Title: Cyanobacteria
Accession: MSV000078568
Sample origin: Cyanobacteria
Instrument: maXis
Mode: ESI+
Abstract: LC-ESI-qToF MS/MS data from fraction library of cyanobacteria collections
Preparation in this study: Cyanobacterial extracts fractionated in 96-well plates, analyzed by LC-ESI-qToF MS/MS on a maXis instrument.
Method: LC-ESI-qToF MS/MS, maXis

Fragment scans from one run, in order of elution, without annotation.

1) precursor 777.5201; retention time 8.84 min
124.1196[24%]
285.2429[34%]
287.2614[33%]
301.2119[42%]
469.2732[100%]
470.2762[26%]
521.6675[29%]
603.4675[27%]
643.3895[35%]
647.1105[27%]
681.4063[26%]
733.4319[31%]
775.4487[26%]
775.5002[34%]

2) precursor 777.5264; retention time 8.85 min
135.1183[35%]
331.1810[64%]
469.2770[100%]
470.2710[43%]
470.3026[42%]
508.4148[35%]
563.4713[33%]
573.1504[38%]
596.5172[33%]
603.4448[37%]
740.5200[33%]
774.5274[43%]
775.4467[51%]
775.5446[37%]

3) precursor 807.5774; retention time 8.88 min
158.9657[22%]
223.1499[25%]
226.9507[57%]
250.0364[27%]
313.2723[26%]
348.2198[23%]
407.2218[24%]
490.0330[27%]
497.3089[54%]
537.7692[23%]
551.2750[37%]
751.0663[25%]
803.4877[26%]
805.5019[100%]

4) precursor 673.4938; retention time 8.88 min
155.0132[47%]
200.9454[70%]
226.9448[100%]
262.9287[46%]
303.1132[55%]
313.2806[55%]
347.1843[49%]
453.1548[47%]
469.2985[63%]
563.3877[54%]
573.3234[49%]
630.1166[60%]
669.5081[47%]
671.4799[86%]

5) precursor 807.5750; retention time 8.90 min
120.9978[14%]
226.9461[20%]
288.1634[14%]
358.1016[16%]
365.1337[18%]
398.9030[14%]
480.3929[16%]
497.3128[21%]
553.2899[18%]
742.3054[15%]
754.3815[14%]
787.8389[15%]
803.4820[14%]
805.5062[100%]

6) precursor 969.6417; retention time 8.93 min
158.9582[56%]
226.9559[56%]
347.0927[64%]
348.0972[44%]
363.0888[45%]
535.1586[51%]
547.2340[45%]
577.1851[47%]
591.2187[62%]
605.2272[55%]
619.2326[47%]
659.3691[56%]
731.3812[100%]
876.5127[44%]

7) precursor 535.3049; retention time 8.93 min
433.1977[11%]
433.2274[8%]
434.2392[10%]
435.2134[12%]
435.2584[15%]
446.2330[8%]
461.2614[13%]
474.2399[13%]
505.2638[9%]
506.2398[17%]
507.2332[10%]
507.2793[15%]
508.2731[8%]
533.2538[100%]

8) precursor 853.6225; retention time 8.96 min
114.0548[22%]
276.2009[22%]
313.2945[21%]
314.2638[21%]
353.1241[21%]
379.2415[46%]
380.2448[27%]
497.3055[100%]
498.3140[34%]
559.5198[22%]
597.3420[26%]
599.7354[23%]
837.7360[27%]
851.5665[33%]

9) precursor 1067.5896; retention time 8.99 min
189.0893[10%]
346.2385[13%]
509.3038[10%]
533.2507[100%]
533.3279[12%]
534.2535[43%]
535.2659[45%]
536.2704[20%]
537.2790[10%]
537.3362[9%]
541.4157[9%]
624.9598[9%]
626.6227[9%]
900.6689[9%]

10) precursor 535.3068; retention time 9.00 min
433.2017[9%]
434.2443[7%]
435.2512[21%]
436.2590[9%]
447.2160[22%]
448.2165[8%]
461.2309[7%]
462.2420[5%]
463.2823[7%]
474.2336[5%]
506.2313[11%]
507.2729[31%]
508.2770[17%]
533.2521[100%]

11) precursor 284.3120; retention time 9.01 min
110.9849[45%]
115.0750[43%]
135.0488[46%]
199.1628[51%]
206.0038[60%]
213.1898[40%]
237.2190[43%]
247.2424[100%]
248.0035[41%]
265.2502[51%]
268.2961[55%]

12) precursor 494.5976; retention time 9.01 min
148.8358[60%]
190.0949[58%]
195.0414[61%]
240.2666[65%]
261.0175[60%]
271.3135[99%]
288.9177[87%]
291.1180[100%]
316.1288[67%]
336.1415[69%]
396.2107[62%]
458.3028[70%]
484.2504[61%]
492.2456[60%]
